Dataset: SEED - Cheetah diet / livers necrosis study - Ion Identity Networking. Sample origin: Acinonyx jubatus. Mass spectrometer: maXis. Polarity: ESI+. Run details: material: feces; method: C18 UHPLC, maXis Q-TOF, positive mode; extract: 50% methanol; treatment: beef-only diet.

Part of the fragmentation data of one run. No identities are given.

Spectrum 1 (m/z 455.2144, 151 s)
mz = [116.070,195.077,196.080,213.087,223.072,224.076,294.144,322.142]
rel = [17,75,9,5,100,13,9,6]

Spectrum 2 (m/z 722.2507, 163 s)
mz = [133.047,177.055,178.059,273.079,291.084,309.096,310.098,441.139,573.176]
rel = [5,100,13,6,5,51,5,8,4]

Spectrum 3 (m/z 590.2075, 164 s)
mz = [86.062,116.071,145.027,159.087,173.094,177.054,178.058,181.046,201.123,203.102,227.103,249.143,309.097,309.165,325.189,346.121,441.135]
rel = [5,7,9,4,13,100,8,8,7,4,5,4,14,4,5,4,6]

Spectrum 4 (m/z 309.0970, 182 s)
mz = [84.079,86.096,110.071,114.069,117.032,120.084,145.028,146.033,149.059,177.055,178.055]
rel = [8,5,4,4,11,4,68,6,9,100,19]

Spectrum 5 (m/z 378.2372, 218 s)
mz = [72.080,120.080,121.084,122.026,124.080,180.101,192.035,219.148,231.172]
rel = [6,100,8,5,4,15,4,24,7]

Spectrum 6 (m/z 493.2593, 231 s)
mz = [86.096,126.022,142.939,144.933,177.059,227.142,253.193,317.223,335.241,371.218,372.223,375.196,491.330]
rel = [7,9,100,7,5,10,4,7,13,15,7,8,5]

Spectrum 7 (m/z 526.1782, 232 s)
mz = [369.176,387.185,405.196,423.202,485.152,486.153,487.160,503.163,504.166,505.167,521.176]
rel = [7,9,8,5,52,13,7,100,24,10,4]

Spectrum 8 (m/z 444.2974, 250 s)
mz = [81.069,85.029,95.084,105.071,110.072,145.031,177.052,177.164,187.148,189.164,205.162,223.170,229.135,289.183,352.235,370.247,427.252,444.293]
rel = [9,7,15,8,7,18,19,17,7,7,17,10,8,8,9,9,7,100]

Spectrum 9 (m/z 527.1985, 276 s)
mz = [142.939,355.264,393.210,394.213,409.206,411.222,412.224,429.231,430.232,431.236,447.240,448.248,465.251,466.255,491.171,509.187,510.194,527.198]
rel = [10,6,44,11,5,100,21,48,10,6,24,12,23,5,13,20,8,63]

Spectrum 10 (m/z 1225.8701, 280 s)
mz = [355.264,356.267,373.274,374.278,391.285,392.288,799.571,817.582,818.586]
rel = [80,21,100,26,22,6,7,12,6]

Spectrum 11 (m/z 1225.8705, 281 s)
mz = [337.252,355.264,356.267,373.274,374.278,391.286,392.288,817.581,818.582]
rel = [4,87,23,100,26,20,6,7,5]

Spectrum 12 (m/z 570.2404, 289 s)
mz = [355.263,393.211,394.216,411.220,412.223,413.237,429.233,430.239,447.242,465.252,491.179,509.188,511.215,527.200,528.205,529.198,545.210,546.211]
rel = [8,24,6,38,12,8,29,7,14,11,10,16,6,100,26,9,51,10]

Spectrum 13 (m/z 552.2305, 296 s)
mz = [393.211,395.227,396.229,411.221,413.237,414.240,429.230,431.251,432.252,491.177,493.193,494.198,495.191,509.185,511.204,512.207,513.207,527.199]
rel = [15,80,22,20,100,27,11,29,11,8,95,28,10,9,61,19,10,11]

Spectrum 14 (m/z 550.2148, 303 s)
mz = [393.209,395.227,411.222,412.228,413.236,429.231,430.236,431.248,447.243,448.247,449.251,493.193,509.188,510.196,511.197,527.198,528.200,529.209]
rel = [8,15,61,11,20,68,20,13,87,25,9,13,54,14,16,100,32,22]

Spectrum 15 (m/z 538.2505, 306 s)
mz = [147.118,161.134,278.954,447.243,464.246,466.254,471.298,502.234,503.234,518.299,520.243,521.245,522.241,538.251]
rel = [3,1,2,2,2,3,1,10,3,2,18,8,3,100]

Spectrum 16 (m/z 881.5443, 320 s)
mz = [337.256,353.244,355.264,356.266,357.279,358.281,371.256,373.274,374.277,391.281]
rel = [5,6,100,29,54,18,5,77,22,5]

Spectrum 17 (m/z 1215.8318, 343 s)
mz = [821.524,822.527,823.539,824.543,825.543]
rel = [45,23,100,48,16]

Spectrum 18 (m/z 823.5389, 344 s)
mz = [429.238,430.242,431.248,432.253,435.251,436.246,447.239,449.257,465.253,467.272,624.869,625.374,626.380,805.526,806.520,820.514,821.523,823.537]
rel = [17,6,16,6,18,5,7,15,11,9,7,8,8,13,10,7,74,100]

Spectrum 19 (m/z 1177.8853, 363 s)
mz = [339.269,357.280,358.283,375.290,376.293,785.593,786.596]
rel = [6,100,26,20,6,20,11]

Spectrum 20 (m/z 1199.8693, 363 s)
mz = [415.283,416.286,417.290,433.293,807.575,808.578]
rel = [100,27,4,13,21,11]

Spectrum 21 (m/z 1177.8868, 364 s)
mz = [339.269,357.280,358.283,359.286,375.290,376.293,767.582,785.593,786.596]
rel = [12,100,48,6,32,8,5,25,14]

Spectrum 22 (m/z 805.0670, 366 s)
mz = [357.279,358.282,413.267,414.271,415.283,416.286,433.293,608.419]
rel = [27,7,38,11,100,19,14,5]

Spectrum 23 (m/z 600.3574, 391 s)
mz = [559.333,560.331,577.342,578.346,579.349,595.352,596.353]
rel = [27,9,100,35,8,38,13]

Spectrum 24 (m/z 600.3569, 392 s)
mz = [559.330,560.330,563.320,577.260,577.342,578.348,579.349,595.349,596.355]
rel = [34,9,5,6,100,36,7,46,9]

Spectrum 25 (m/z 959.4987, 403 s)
mz = [959.377,959.498]
rel = [4,100]

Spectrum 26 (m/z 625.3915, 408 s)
mz = [477.988,540.007,558.017,622.029,623.032]
rel = [5,12,4,100,28]

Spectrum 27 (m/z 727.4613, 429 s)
mz = [64.978,80.948,727.460]
rel = [4,6,100]

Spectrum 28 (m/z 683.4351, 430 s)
mz = [683.433]
rel = [100]

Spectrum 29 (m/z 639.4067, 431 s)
mz = [283.266,311.295,341.209,639.410]
rel = [6,4,3,100]

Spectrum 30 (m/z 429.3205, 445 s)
mz = [311.295,312.300,429.319]
rel = [79,26,100]

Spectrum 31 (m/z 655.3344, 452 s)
mz = [147.044,655.334]
rel = [3,100]

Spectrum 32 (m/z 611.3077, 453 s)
mz = [184.889,611.306]
rel = [2,100]

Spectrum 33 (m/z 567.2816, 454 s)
mz = [215.127,564.634,567.283]
rel = [3,2,100]

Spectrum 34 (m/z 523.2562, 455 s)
mz = [199.135,483.349,484.358,523.255]
rel = [3,5,3,100]

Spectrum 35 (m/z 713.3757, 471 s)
mz = [713.378]
rel = [100]

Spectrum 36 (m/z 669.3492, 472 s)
mz = [177.113,311.295,312.299,622.023,669.349]
rel = [3,8,6,8,100]

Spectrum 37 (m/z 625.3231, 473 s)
mz = [477.990,540.006,558.016,622.029,623.032]
rel = [5,15,4,100,28]

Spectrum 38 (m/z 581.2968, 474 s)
mz = [581.296]
rel = [100]

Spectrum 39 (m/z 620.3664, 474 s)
mz = [289.942,290.929,329.962,331.954,351.960,353.958,373.968,393.972,413.978,415.973,455.989,457.983,475.994,477.991,478.984,540.006,541.009,558.017]
rel = [5,5,4,8,7,5,4,20,13,12,17,7,18,35,5,100,14,35]

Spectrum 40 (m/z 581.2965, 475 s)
mz = [558.011,581.296]
rel = [4,100]

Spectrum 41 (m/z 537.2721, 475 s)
mz = [282.276,283.282,537.272]
rel = [4,5,100]

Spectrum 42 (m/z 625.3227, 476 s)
mz = [477.990,540.007,558.016,622.029,623.032]
rel = [5,13,5,100,30]

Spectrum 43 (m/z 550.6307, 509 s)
mz = [73.047,91.058,199.135,207.034,223.065,225.043,266.996,281.050,285.008,286.012,298.347,299.061,300.063,311.297,355.073,356.074,371.102,550.630]
rel = [3,3,4,8,29,17,9,8,11,4,4,23,3,5,27,5,5,100]

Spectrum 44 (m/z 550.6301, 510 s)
mz = [184.890,199.132,223.064,225.042,266.995,281.049,285.011,298.353,299.062,311.297,355.070,356.070,371.103,418.701,550.629]
rel = [2,6,15,5,3,6,10,2,7,5,23,2,3,2,100]

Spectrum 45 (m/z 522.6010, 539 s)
mz = [388.228,522.599]
rel = [7,100]

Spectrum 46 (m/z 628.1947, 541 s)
mz = [223.063,225.044,267.003,281.051,285.010,286.009,297.082,299.064,341.017,355.071,356.070,357.064,359.028,360.027,371.101,372.102,429.092,625.041]
rel = [60,24,20,17,26,11,12,41,20,100,30,25,22,16,23,11,11,27]

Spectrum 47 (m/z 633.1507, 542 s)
mz = [73.046,223.064,224.066,225.055,281.051,285.010,286.013,287.010,299.061,301.061,355.070,356.070,357.069,358.068,359.024,360.026,373.100,633.150]
rel = [2,5,4,4,3,5,3,3,5,4,9,7,17,4,3,2,4,100]

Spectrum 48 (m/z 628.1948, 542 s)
mz = [207.032,223.064,224.063,225.044,266.999,281.052,285.011,299.062,300.064,341.017,355.070,356.071,357.069,359.029,360.029,371.100,373.094,429.085]
rel = [9,44,9,22,11,16,34,35,12,11,100,38,23,17,9,20,8,9]

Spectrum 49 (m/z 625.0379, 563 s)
mz = [477.990,540.006,558.017,622.029,623.032]
rel = [4,12,4,100,18]

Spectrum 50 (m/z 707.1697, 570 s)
mz = [223.065,224.063,225.058,281.049,285.010,287.011,299.067,300.059,301.058,355.069,356.068,357.068,358.069,359.025,361.027,373.101,431.087,707.168]
rel = [4,1,1,1,2,3,4,2,2,7,5,7,2,2,2,2,3,100]

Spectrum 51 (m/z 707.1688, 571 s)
mz = [223.062,283.047,287.008,299.064,300.063,301.058,343.014,355.071,356.074,357.068,358.067,359.035,360.031,361.027,371.100,373.099,431.085,707.169]
rel = [4,2,4,4,2,4,2,6,5,7,3,2,2,2,2,2,3,100]

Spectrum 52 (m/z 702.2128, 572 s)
mz = [149.044,223.064,224.064,225.044,266.999,281.053,285.010,297.084,299.061,341.020,355.069,356.070,357.069,359.028,360.030,371.101,372.103,429.088]
rel = [11,40,10,23,14,20,35,14,39,26,100,37,21,39,14,25,11,30]

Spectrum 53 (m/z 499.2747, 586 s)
mz = [184.887,497.280,497.377,499.274]
rel = [6,5,13,100]

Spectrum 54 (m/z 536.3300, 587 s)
mz = [253.044,254.049,281.296,282.279,283.282,299.303,309.107,310.105,318.794,327.121,355.059,365.167,366.171,381.803,383.179,421.227,453.785,499.274]
rel = [43,8,18,100,16,20,55,13,7,5,5,72,15,5,8,13,6,39]

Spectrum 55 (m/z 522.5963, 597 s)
mz = [190.906,225.044,522.602]
rel = [7,6,100]

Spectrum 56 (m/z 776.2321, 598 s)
mz = [223.065,267.001,281.049,285.010,299.063,300.062,341.019,355.069,356.071,357.069,359.029,360.031,361.027,371.100,372.102,429.086,430.089,445.120]
rel = [28,11,12,27,38,12,12,100,34,20,33,12,11,36,15,22,13,10]

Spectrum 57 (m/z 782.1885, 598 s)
mz = [281.049,287.005,299.060,300.063,301.057,343.016,355.073,356.069,357.069,358.066,359.030,359.063,361.031,371.100,373.102,374.099,431.089,782.188]
rel = [4,3,4,6,5,4,6,5,9,5,3,3,3,3,4,3,4,100]

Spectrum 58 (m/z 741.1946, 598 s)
mz = [147.066,149.046,167.056,221.086,225.042,239.095,281.051,299.062,300.062,301.060,341.019,355.070,359.029,360.032,415.035,416.040,417.030,429.089]
rel = [16,37,25,24,27,28,62,100,34,15,27,20,60,16,36,16,15,17]

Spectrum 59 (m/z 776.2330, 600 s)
mz = [223.063,225.042,281.050,285.010,297.084,299.061,300.063,301.059,341.018,355.069,356.072,357.068,359.029,360.029,371.100,372.101,429.092,430.088]
rel = [31,8,15,20,11,37,10,8,13,100,28,21,35,10,30,12,22,9]

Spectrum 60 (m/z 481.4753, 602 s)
mz = [198.181,225.233,226.219,227.221,243.244,254.253,281.295,282.280,283.283,299.308,310.312,481.474]
rel = [6,20,98,10,18,7,17,100,35,21,6,5]

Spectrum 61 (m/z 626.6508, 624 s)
mz = [190.902,415.988,456.995,478.996,540.000,541.007,542.017,622.030,623.032,624.033,625.038]
rel = [6,4,5,5,4,17,6,4,100,75,13]

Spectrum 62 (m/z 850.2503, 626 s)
mz = [223.064,281.051,285.010,297.083,299.062,300.064,341.018,355.071,356.072,357.069,359.028,360.031,371.101,372.100,415.036,429.088,430.090,445.118]
rel = [24,12,14,11,36,10,14,100,30,23,27,11,36,13,7,27,11,10]

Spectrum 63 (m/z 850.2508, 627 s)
mz = [223.063,225.044,281.051,285.010,297.082,299.062,300.063,341.019,355.070,356.069,357.069,359.029,360.026,371.102,372.101,429.089,430.089,445.119]
rel = [19,8,16,19,9,24,9,14,100,31,22,29,10,34,14,22,9,12]

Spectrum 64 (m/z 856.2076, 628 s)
mz = [223.063,225.062,281.054,299.059,300.064,301.059,355.071,356.070,357.068,358.070,359.031,360.029,361.026,371.099,373.097,431.081,432.089,856.208]
rel = [12,14,11,21,11,18,32,40,40,15,14,13,10,13,12,10,11,100]

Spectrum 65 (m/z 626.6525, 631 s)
mz = [476.998,477.995,478.988,539.995,541.012,542.016,559.022,622.032,623.033,624.035,625.035]
rel = [5,5,6,5,16,7,6,6,100,72,11]

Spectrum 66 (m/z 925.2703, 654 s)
mz = [223.063,281.052,285.010,299.062,341.018,355.070,356.071,357.069,359.030,360.027,361.027,371.101,372.102,373.097,429.089,430.086,431.089,445.121]
rel = [17,13,10,34,13,100,33,21,33,10,11,55,17,11,43,11,9,13]

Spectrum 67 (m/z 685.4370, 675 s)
mz = [683.425,685.437]
rel = [2,100]

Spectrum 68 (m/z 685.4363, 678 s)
mz = [685.248,685.436]
rel = [1,100]

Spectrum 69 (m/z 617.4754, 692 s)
mz = [351.960,393.982,413.970,415.971,455.987,475.993,477.992,540.006,558.018,559.517,560.520,561.527,615.580]
rel = [6,5,5,4,7,9,13,35,10,100,36,4,6]

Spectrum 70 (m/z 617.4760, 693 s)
mz = [393.972,395.968,413.980,415.977,455.995,475.996,477.989,540.006,558.016,559.518,560.522,561.533,615.581]
rel = [5,6,5,5,5,9,12,28,18,100,39,5,11]

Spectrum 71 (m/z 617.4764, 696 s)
mz = [311.946,329.961,331.962,351.956,371.965,393.971,413.976,415.975,455.987,457.986,475.997,477.990,540.004,558.017,559.516,560.518,561.522,615.581]
rel = [6,9,8,10,7,19,14,9,18,7,23,28,76,21,100,31,16,20]

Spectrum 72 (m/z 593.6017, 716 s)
mz = [132.990,158.966,161.019,217.083,309.327,310.311,311.313,312.321,327.336,328.340,591.432]
rel = [5,6,5,5,16,100,29,11,24,8,5]

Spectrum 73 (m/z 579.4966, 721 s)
mz = [64.980,80.950,158.962,206.891,216.922,579.496]
rel = [6,5,6,7,4,100]
